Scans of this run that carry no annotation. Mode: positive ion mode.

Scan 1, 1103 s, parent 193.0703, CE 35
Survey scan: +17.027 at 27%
(130.9372;15) | (132.9919;16) | (133.9826;13) | (135.0821;24) | (147.1810;12) | (147.9157;105) | (152.9520;35) | (157.9622;14) | (162.0655;24) | (163.0641;36) | (165.0177;34) | (166.0126;43) | (175.9166;120) | (177.0600;1000) | (178.9608;45)

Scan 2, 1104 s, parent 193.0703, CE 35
(86.9665;30) | (94.9801;16) | (117.0875;18) | (119.0428;12) | (122.9679;14) | (128.9157;107) | (135.0607;25) | (137.0925;16) | (139.0148;20) | (146.9453;1000) | (147.9887;19) | (149.1445;19) | (151.0081;12) | (156.8654;513) | (160.9831;14) | (162.9581;73) | (164.0480;41) | (164.9513;115) | (175.0137;346) | (176.0090;25)

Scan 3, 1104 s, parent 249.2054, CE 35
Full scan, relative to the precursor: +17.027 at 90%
(100.9735;65) | (114.9752;254) | (117.0053;100) | (123.0277;38) | (126.9735;12) | (132.8989;24) | (159.0336;16) | (160.8877;19) | (172.9846;1000) | (174.9811;62) | (179.1509;12) | (190.9702;34) | (193.1232;34) | (204.2232;35) | (204.9994;11) | (212.8993;12) | (220.9568;20) | (228.0097;11) | (231.0128;262) | (232.0755;23)

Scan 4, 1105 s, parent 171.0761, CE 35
(72.0206;65) | (73.0622;31) | (80.9962;55) | (83.9946;37) | (88.9688;911) | (98.9993;71) | (108.8878;133) | (111.1204;82) | (125.0914;245) | (125.9176;40) | (126.9307;96) | (128.1612;83) | (129.0687;73) | (129.9219;43) | (138.9528;431) | (142.1503;51) | (142.9942;408) | (153.1224;1000)

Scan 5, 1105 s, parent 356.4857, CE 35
(117.9627;93) | (129.9056;76) | (142.0159;135) | (172.2126;71) | (176.9447;102) | (194.0126;78) | (227.0511;105) | (233.1732;42) | (234.1791;56) | (245.1615;53) | (249.1391;78) | (251.2325;39) | (252.1466;36) | (259.8466;41) | (275.1302;46) | (278.0893;37) | (283.2183;45) | (283.8670;66) | (293.2440;89) | (308.2896;34) | (309.2754;78) | (315.2154;123) | (318.1866;75) | (320.2036;112) | (333.3021;43) | (336.0041;132) | (338.2874;1000) | (339.2751;209)

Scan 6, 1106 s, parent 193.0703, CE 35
(86.9314;13) | (95.0509;15) | (116.9296;16) | (119.0439;22) | (120.9787;11) | (128.9473;79) | (137.0361;16) | (138.9826;29) | (146.9020;1000) | (147.9886;16) | (149.1556;10) | (151.0075;15) | (151.9543;10) | (156.9950;372) | (161.0564;15) | (163.0085;39) | (164.9281;103) | (174.9384;243) | (176.1438;50)

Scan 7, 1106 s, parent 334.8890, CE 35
(122.9718;113) | (130.0275;287) | (152.0070;35) | (155.0281;80) | (158.8707;71) | (172.1378;155) | (172.8641;49) | (174.1154;28) | (204.2579;30) | (209.2548;31) | (211.1097;24) | (227.0788;82) | (229.0104;58) | (237.0980;33) | (241.2085;56) | (252.9944;28) | (254.9905;33) | (261.1040;111) | (263.0778;103) | (272.9468;30) | (275.0126;116) | (287.9785;172) | (289.0599;1000) | (290.3459;35) | (299.1389;36) | (305.0425;33) | (316.1304;336) | (317.0899;692)

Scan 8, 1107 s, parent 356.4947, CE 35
(108.9712;32) | (117.9601;66) | (130.8436;32) | (149.1078;18) | (171.1204;23) | (177.0569;65) | (194.1080;74) | (216.0315;21) | (227.2420;70) | (235.2952;20) | (250.1299;45) | (250.8889;24) | (265.0658;65) | (266.9245;136) | (268.0936;18) | (281.0991;52) | (282.0528;22) | (290.3606;18) | (292.9950;48) | (298.2248;34) | (311.3049;94) | (314.7437;86) | (328.1373;68) | (328.7696;66) | (336.1976;23) | (338.2971;1000) | (339.0156;20)

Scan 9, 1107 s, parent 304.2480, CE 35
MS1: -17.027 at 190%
(130.0141;31) | (177.0894;22) | (185.1432;26) | (208.1338;10) | (213.0922;15) | (214.1790;65) | (215.2558;31) | (216.9904;21) | (251.1734;24) | (258.0857;70) | (259.0455;38) | (262.8682;53) | (268.0947;13) | (269.1570;19) | (284.7033;11) | (286.2362;1000) | (287.0339;112) | (294.9670;20)

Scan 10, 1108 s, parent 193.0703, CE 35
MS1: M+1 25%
(69.0110;13) | (86.9155;30) | (94.9643;51) | (98.9992;12) | (106.1152;16) | (117.0404;29) | (119.1036;49) | (120.9630;15) | (123.0504;15) | (124.1679;17) | (128.8924;270) | (130.9308;21) | (133.9663;16) | (134.9658;44) | (136.9124;41) | (138.9788;59) | (147.8925;55) | (149.0544;14) | (150.0750;20) | (151.0784;55) | (151.9623;13) | (156.9116;1000) | (160.9259;24) | (163.0271;149) | (164.9756;225) | (174.9444;738) | (175.9777;43) | (184.0484;19)

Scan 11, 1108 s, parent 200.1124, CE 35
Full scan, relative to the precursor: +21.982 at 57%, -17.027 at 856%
(68.9724;58) | (71.8811;52) | (82.9021;47) | (84.0248;78) | (96.9061;70) | (98.0350;37) | (101.9543;50) | (107.8614;30) | (110.1367;81) | (111.1227;54) | (111.9576;96) | (113.1316;30) | (114.9009;40) | (121.9071;66) | (125.0611;43) | (129.9595;68) | (136.1438;58) | (137.0007;30) | (139.9250;59) | (154.1639;153) | (158.0700;121) | (158.9408;130) | (164.0140;127) | (170.0470;49) | (172.0667;98) | (182.1006;1000) | (183.0239;477) | (190.8400;64)

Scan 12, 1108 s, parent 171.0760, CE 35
(72.0351;56) | (88.9621;1000) | (98.9895;89) | (111.0901;41) | (113.1265;18) | (124.8785;172) | (126.8434;69) | (128.1284;19) | (128.9932;65) | (129.9113;52) | (138.9233;143) | (140.9225;33) | (143.1593;166) | (147.0928;29) | (153.0826;663) | (154.1079;17) | (156.0092;57)

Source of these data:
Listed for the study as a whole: Petroselinum crispum, blank sample
MS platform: LTQ-FT (Thermo Fisher Scientific)
This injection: tissue: shoot; treatment: greenhouse grown, 34S labeled; cultivar: Paramount; organism: Petroselinum crispum
Data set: LC-MS analysis of parsley
Repository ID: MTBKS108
